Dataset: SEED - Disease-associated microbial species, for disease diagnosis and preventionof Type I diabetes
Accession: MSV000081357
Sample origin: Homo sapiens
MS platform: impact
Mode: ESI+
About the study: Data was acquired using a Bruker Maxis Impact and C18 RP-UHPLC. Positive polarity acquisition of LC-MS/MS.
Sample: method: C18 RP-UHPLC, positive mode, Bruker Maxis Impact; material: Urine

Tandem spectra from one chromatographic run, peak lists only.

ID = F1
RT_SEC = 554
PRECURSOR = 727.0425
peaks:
175.1392: 3
186.1292: 3
337.1148: 7
389.2621: 5
447.3053: 6
505.3502: 4
563.3924: 3
621.4406: 4
661.4556: 3
679.4808: 4
724.5002: 4
725.5186: 100

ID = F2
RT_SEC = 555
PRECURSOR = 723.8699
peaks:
99.0844: 24
117.0942: 39
157.1069: 32
157.1257: 23
175.1395: 35
186.1291: 28
233.1774: 22
313.2083: 22
331.2209: 23
337.1127: 82
380.2629: 19
389.2629: 66
409.2818: 19
447.3048: 76
467.3203: 24
505.3509: 100
563.3969: 41
621.4288: 36
661.4583: 25
663.4691: 22
679.4783: 49
680.4861: 23
721.4990: 32

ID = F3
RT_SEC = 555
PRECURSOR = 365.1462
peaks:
90.9788: 23
105.0411: 3
158.9664: 9
161.0238: 3
163.0807: 3
184.8938: 4
226.9588: 3
243.1049: 6
365.1468: 100

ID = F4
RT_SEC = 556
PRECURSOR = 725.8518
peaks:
117.0941: 2
175.1372: 4
186.1290: 3
233.1813: 2
313.2095: 2
337.1148: 14
338.1187: 4
380.2581: 2
389.2634: 3
409.2753: 2
438.3007: 2
447.3048: 4
467.3250: 3
505.3477: 5
525.3644: 2
563.3922: 4
621.4371: 2
661.4561: 4
663.4722: 2
679.4751: 3
723.4147: 4
723.5266: 5
723.9845: 2
725.8524: 100

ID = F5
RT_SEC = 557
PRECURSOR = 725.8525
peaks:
117.0945: 4
157.1107: 2
175.1371: 2
186.1292: 2
233.1815: 2
313.2085: 2
337.1131: 9
389.2624: 2
409.2791: 2
438.2985: 1
438.7993: 1
447.3070: 5
467.3235: 2
496.3422: 2
505.3454: 2
525.3623: 2
563.3927: 3
621.4393: 2
661.4551: 2
663.4724: 3
667.3568: 2
679.4744: 2
723.4131: 9
723.5214: 6
725.8512: 100

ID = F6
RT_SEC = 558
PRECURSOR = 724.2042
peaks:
115.0789: 52
117.0916: 68
186.1276: 34
331.2227: 39
337.1116: 77
371.2522: 37
389.2601: 75
438.2990: 64
438.8005: 37
447.3046: 100
496.3470: 62
505.3478: 58
525.3707: 36
563.3949: 42
621.4304: 67
661.4591: 61
663.4769: 61
667.3477: 59
668.3554: 37
679.4767: 63
721.5496: 47

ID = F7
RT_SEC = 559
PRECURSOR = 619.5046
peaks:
337.2445: 15
339.1974: 3
339.2596: 50
340.2628: 12
343.2303: 6
455.9961: 3
478.0060: 5
540.0170: 14
558.0327: 6
616.4818: 3
617.4899: 100
619.5060: 87

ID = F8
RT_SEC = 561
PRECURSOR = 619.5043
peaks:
337.2440: 10
339.2052: 3
339.2590: 51
340.2649: 12
343.2310: 10
393.9810: 5
478.0036: 4
540.0195: 14
558.0319: 4
617.4915: 100
619.5052: 90

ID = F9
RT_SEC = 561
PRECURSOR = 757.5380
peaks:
117.0943: 1
157.1083: 1
175.1380: 1
389.2615: 1
445.2377: 1
447.3047: 1
505.3434: 1
563.3918: 1
621.4350: 1
679.4785: 1
737.5193: 1
755.5822: 1
757.5388: 100

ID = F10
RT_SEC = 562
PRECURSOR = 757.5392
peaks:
117.0943: 1
175.1392: 1
389.2588: 1
445.2461: 1
447.3026: 1
505.3456: 1
621.4310: 1
754.5120: 1
755.5786: 1
757.5396: 100

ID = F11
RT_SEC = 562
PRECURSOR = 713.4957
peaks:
87.0453: 2
115.0783: 2
226.9548: 1
337.1157: 2
339.2029: 1
341.2143: 3
380.2577: 2
389.2653: 2
398.8900: 1
399.2155: 2
420.8603: 1
438.2986: 3
447.3082: 1
467.3180: 1
505.3529: 2
516.3642: 1
525.3622: 2
563.3934: 1
583.4055: 1
621.4263: 2
642.4340: 4
643.4443: 9
644.4534: 7
645.4608: 4
646.4553: 3
647.4694: 2
679.4771: 1
680.4846: 1
690.4902: 6
690.9913: 2
691.4932: 2
691.9908: 1
710.4775: 3
711.4307: 2
711.5075: 4
713.4942: 100

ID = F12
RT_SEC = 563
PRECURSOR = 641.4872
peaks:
283.2697: 4
311.3015: 3
325.2182: 9
341.2162: 9
343.2289: 3
359.2278: 15
360.2300: 3
361.2424: 100
362.2464: 22
638.7540: 7
639.0899: 4
639.4712: 39
641.4901: 61

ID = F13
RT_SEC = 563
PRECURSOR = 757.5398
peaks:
117.0943: 1
389.2625: 1
447.3020: 1
505.3480: 1
563.3900: 1
621.4371: 1
755.5842: 1
757.5403: 100

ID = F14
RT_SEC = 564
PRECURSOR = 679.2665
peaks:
337.1153: 53
338.1182: 13
365.1463: 100
366.1485: 29
677.4861: 14
677.5501: 7

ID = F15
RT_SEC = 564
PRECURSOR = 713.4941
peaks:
117.0921: 2
175.1377: 3
226.9580: 2
331.2174: 2
341.2112: 6
342.2150: 2
343.2290: 2
380.2502: 2
399.2249: 2
409.2750: 4
438.2996: 2
447.3022: 2
467.3198: 3
496.3444: 2
505.3473: 2
525.3666: 2
554.3750: 2
563.3943: 3
612.4203: 2
621.4410: 3
641.4265: 2
642.4346: 4
643.4464: 22
644.4472: 8
645.4629: 5
646.4659: 2
647.4888: 2
679.4622: 2
690.1224: 2
690.4968: 3
690.9925: 3
709.9952: 2
710.4885: 2
711.4854: 3
711.5396: 5
713.4911: 100

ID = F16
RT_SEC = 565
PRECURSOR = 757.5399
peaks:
117.0948: 1
389.2607: 1
447.3035: 1
505.3482: 1
563.3882: 1
757.5401: 100

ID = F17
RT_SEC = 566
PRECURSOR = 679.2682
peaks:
337.1140: 47
338.1175: 13
361.2416: 3
365.1467: 100
366.1518: 23
367.1510: 4
641.4915: 3
677.4838: 14
677.5508: 9

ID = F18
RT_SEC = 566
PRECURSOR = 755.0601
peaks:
117.0931: 43
157.1076: 31
157.1236: 28
175.1385: 46
186.1285: 49
215.1530: 22
233.1798: 25
313.2058: 27
331.2175: 35
371.2497: 25
389.2615: 73
447.3043: 73
448.3047: 22
505.3470: 100
506.3515: 29
563.3922: 57
621.4335: 56
679.4789: 53
680.4731: 23
737.5204: 37
751.5421: 38
751.8378: 35
752.1898: 23
752.5295: 32

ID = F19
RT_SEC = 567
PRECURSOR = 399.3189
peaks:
129.9901: 4
337.1113: 4
397.3037: 3
399.3195: 100

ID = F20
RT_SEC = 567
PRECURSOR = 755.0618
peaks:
115.0782: 33
117.0948: 55
157.1085: 57
157.1274: 30
175.1378: 68
186.1297: 63
233.1810: 30
313.2055: 41
331.2181: 35
389.2634: 95
445.2850: 26
447.3040: 100
448.3056: 27
505.3480: 91
506.3514: 27
563.3970: 53
564.3920: 31
621.4330: 68
622.4325: 25
679.4725: 51
680.4882: 34
737.5154: 48
738.5255: 26
751.5189: 30
751.8428: 34
752.5291: 36
753.5391: 56

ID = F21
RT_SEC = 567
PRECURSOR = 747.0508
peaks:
99.0819: 6
115.0789: 5
117.0938: 10
157.1081: 5
157.1277: 7
175.1382: 11
186.1288: 6
233.1806: 9
331.2173: 4
389.2592: 13
445.2892: 7
447.3047: 25
448.3080: 4
505.3478: 19
561.3799: 5
563.3875: 18
564.4007: 4
619.4272: 4
621.4307: 8
663.4979: 4
679.4776: 9
680.4927: 4
725.5179: 93
725.8503: 100
726.1880: 71
726.5202: 25
726.8559: 10
727.1961: 7
737.5223: 7
738.5223: 3
743.5276: 8
744.0226: 6
744.5257: 9
744.8524: 7
745.1880: 7
745.5289: 9

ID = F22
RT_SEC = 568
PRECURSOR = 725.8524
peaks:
117.0931: 1
186.1298: 1
351.2402: 1
380.2616: 1
389.2647: 1
409.2818: 1
438.3005: 2
438.8029: 1
447.3035: 1
467.3238: 2
467.8231: 1
496.3477: 1
496.8469: 1
505.3499: 1
525.3632: 1
525.8708: 1
526.3724: 1
554.3878: 1
563.3864: 1
583.4095: 1
612.4286: 1
621.4365: 1
679.4736: 1
722.1646: 1
722.4860: 1
722.8198: 1
723.1669: 1
723.5027: 1
724.1478: 1
725.8526: 100

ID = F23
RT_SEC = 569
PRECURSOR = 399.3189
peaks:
337.1085: 4
397.3040: 4
399.3201: 100

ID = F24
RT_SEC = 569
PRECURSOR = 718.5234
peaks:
117.0929: 34
157.1117: 24
175.1391: 35
186.1306: 41
233.1804: 34
313.2076: 45
342.2270: 38
351.2350: 46
371.2514: 39
380.2540: 27
380.7654: 24
389.2563: 36
398.8846: 31
409.2752: 56
409.7821: 23
438.3027: 63
438.7975: 38
447.3051: 58
467.3242: 76
467.8200: 29
496.3442: 100
496.8466: 41
505.3454: 38
525.3690: 36
525.8665: 26
553.3712: 23
554.3882: 51
583.4015: 23
612.4263: 36
663.4622: 29
679.4783: 23
715.4705: 39
715.5499: 47
716.4803: 35
716.8094: 39

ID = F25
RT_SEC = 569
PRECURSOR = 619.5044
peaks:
197.0835: 3
217.0888: 5
240.9256: 4
321.1936: 3
323.2102: 4
325.2191: 5
337.2400: 7
339.1981: 13
339.2596: 75
340.1970: 3
340.2678: 15
341.2154: 9
343.2321: 39
344.2371: 8
345.2365: 3
351.9705: 5
365.1439: 3
393.9833: 6
394.9817: 3
413.9894: 5
415.9802: 6
449.3516: 4
456.0021: 6
458.0041: 4
476.0095: 6
478.0037: 16
521.3710: 7
540.0237: 34
541.0306: 5
558.0305: 18
603.4542: 8
616.4789: 5
617.1596: 4
617.4266: 12
617.4911: 41
619.5048: 100

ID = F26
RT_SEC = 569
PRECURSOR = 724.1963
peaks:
380.2587: 11
389.2576: 10
409.2772: 16
438.3014: 16
447.3033: 14
467.3184: 23
467.8198: 17
496.3452: 18
496.8469: 11
505.3467: 15
525.3671: 17
525.8657: 14
563.3907: 10
621.4297: 14
663.4774: 13
679.4771: 11
720.5038: 77
721.0010: 100
721.5041: 63
721.6168: 10
722.0023: 23
722.1487: 19
722.4916: 43

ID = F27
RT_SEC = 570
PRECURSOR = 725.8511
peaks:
117.0942: 1
186.1294: 1
233.1815: 1
351.2362: 1
380.2594: 1
389.2614: 1
409.2768: 1
409.7814: 1
438.3012: 2
438.8025: 1
447.3007: 1
467.3195: 2
467.8249: 1
496.3432: 1
496.8522: 1
505.3477: 1
525.3644: 1
525.8665: 1
554.3883: 1
563.3942: 1
583.4083: 1
621.4301: 1
663.4691: 1
679.4702: 1
722.4950: 1
722.8176: 1
723.1654: 1
723.5163: 1
724.1312: 1
725.8513: 100

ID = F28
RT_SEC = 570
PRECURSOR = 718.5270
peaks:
117.0954: 42
157.1093: 24
157.1259: 23
175.1384: 22
186.1288: 30
215.1532: 23
233.1821: 32
342.2316: 40
351.2376: 28
371.2519: 25
380.2556: 53
380.7538: 24
389.2608: 52
409.2796: 68
438.3017: 100
438.7964: 44
447.3105: 80
448.3072: 27
467.3220: 99
467.8325: 27
496.3441: 60
496.8415: 43
505.3463: 40
525.3696: 39
525.8641: 39
554.3870: 31
554.8788: 28
563.3865: 38
583.4061: 41
583.9001: 27
621.4312: 24
661.4649: 33
679.4756: 23
715.5135: 60
716.5093: 24
716.8032: 78

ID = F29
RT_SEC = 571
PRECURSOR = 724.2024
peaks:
117.0948: 17
175.1368: 12
313.2065: 16
351.2321: 14
380.2559: 13
389.2630: 15
409.2826: 17
438.2954: 30
438.8022: 13
447.3043: 23
467.3181: 30
467.8231: 20
496.3376: 12
496.8412: 14
505.3451: 20
525.3612: 23
554.3900: 18
563.3945: 14
621.4377: 26
679.4754: 20
720.5016: 57
721.0005: 100
721.5099: 77
722.0057: 22
722.1527: 26
722.4983: 45

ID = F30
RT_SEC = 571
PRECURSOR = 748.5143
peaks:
115.0778: 5
117.0941: 8
389.2615: 5
447.3073: 6
505.3477: 6
563.3936: 5
621.4398: 5
663.4685: 3
679.4865: 5
725.5160: 81
725.8505: 100
726.1865: 81
726.5235: 41
726.8523: 15
727.1907: 7
744.5229: 3
744.8755: 7
745.0135: 3
745.1893: 8
745.5328: 12
745.8762: 5
746.1736: 10
746.5086: 9
746.8447: 13
748.5040: 4

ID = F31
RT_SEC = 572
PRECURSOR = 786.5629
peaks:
175.1409: 1
226.9590: 1
233.1798: 1
331.2191: 1
365.1444: 2
366.1502: 1
389.2635: 1
420.8748: 1
445.2457: 1
447.2997: 1
466.8692: 1
505.3409: 1
563.3870: 1
621.4348: 1
679.4733: 1
717.5212: 1
726.1825: 1
737.5145: 1
756.5396: 1
757.0281: 1
757.5300: 4
757.9786: 1
758.0397: 2
758.5406: 1
782.8043: 1
783.5084: 1
783.5621: 1
783.6077: 2
784.5459: 1
784.6099: 2
786.5603: 100

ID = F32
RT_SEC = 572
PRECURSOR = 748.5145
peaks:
115.0790: 5
158.9692: 3
389.2632: 3
447.2990: 5
725.5175: 99
725.7374: 5
725.8528: 100
726.0967: 4
726.1848: 71
726.5184: 35
726.8546: 14
727.1931: 5
744.8645: 12
745.0256: 4
745.2026: 9
745.5273: 8
745.8754: 4
746.1752: 5
746.4980: 7
746.5966: 3
746.8445: 12

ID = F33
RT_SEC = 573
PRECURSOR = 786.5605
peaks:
117.0936: 1
233.1818: 1
365.1471: 1
389.2630: 1
447.3032: 1
505.3464: 1
563.3927: 1
621.4349: 1
679.4825: 1
717.5121: 1
783.6105: 1
784.6214: 1
786.5612: 100

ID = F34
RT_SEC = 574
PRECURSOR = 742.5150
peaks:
117.0929: 2
157.1272: 2
226.9583: 2
389.2682: 2
447.2982: 2
467.8234: 1
505.3444: 2
563.3900: 1
621.4148: 2
679.4749: 2
680.4930: 1
717.4895: 2
717.8285: 3
719.5128: 3
720.0132: 3
720.5140: 2
725.5164: 11
725.8485: 5
726.1855: 1
726.5182: 1
737.5168: 2
738.5247: 1
738.7767: 2
739.0276: 2
739.4718: 1
739.5386: 3
739.5890: 6
739.7753: 1
740.5781: 3
742.5157: 100

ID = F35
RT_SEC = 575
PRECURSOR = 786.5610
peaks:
117.0954: 1
389.2616: 1
447.3053: 1
505.3474: 1
563.3923: 1
621.4332: 1
786.5611: 100

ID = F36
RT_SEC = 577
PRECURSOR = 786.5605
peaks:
389.2613: 1
447.3045: 1
505.3479: 1
563.3912: 1
621.4328: 1
786.5610: 100

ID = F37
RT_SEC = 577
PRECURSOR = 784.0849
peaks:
117.0947: 69
157.1084: 57
157.1253: 29
175.1388: 43
186.1290: 58
215.1496: 21
233.1810: 29
331.2202: 24
365.1469: 38
389.2633: 70
447.3058: 100
448.3098: 31
505.3487: 86
506.3521: 25
563.3929: 75
564.3954: 26
621.4339: 87
679.4738: 49
680.4824: 28
717.5194: 30
725.8499: 29
726.1975: 21
737.5211: 48
780.5367: 21
780.8615: 51
781.2095: 57
781.5304: 31
782.2117: 23

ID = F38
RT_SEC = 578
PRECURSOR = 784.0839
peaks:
117.0938: 62
157.1084: 40
157.1277: 29
175.1384: 47
186.1298: 41
215.1512: 20
233.1814: 29
313.2063: 21
331.2182: 25
365.1471: 26
371.2503: 23
389.2607: 62
447.3042: 100
505.3474: 87
563.3917: 73
564.3940: 20
621.4359: 82
622.4343: 25
679.4751: 72
680.4812: 27
725.5218: 33
725.8567: 34
726.1888: 27
737.5135: 52
780.5314: 20
780.8633: 38
781.2040: 50
781.5375: 35
781.8578: 23

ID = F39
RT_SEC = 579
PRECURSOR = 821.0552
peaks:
785.5537: 8
786.0535: 7
786.5607: 100
787.0624: 78
787.5643: 37
788.0626: 15
788.5699: 5

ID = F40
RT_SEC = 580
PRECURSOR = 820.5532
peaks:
785.5513: 9
786.0577: 6
786.5612: 100
786.9821: 4
787.0637: 96
787.5650: 50
788.0667: 24
788.5614: 4
817.0829: 3
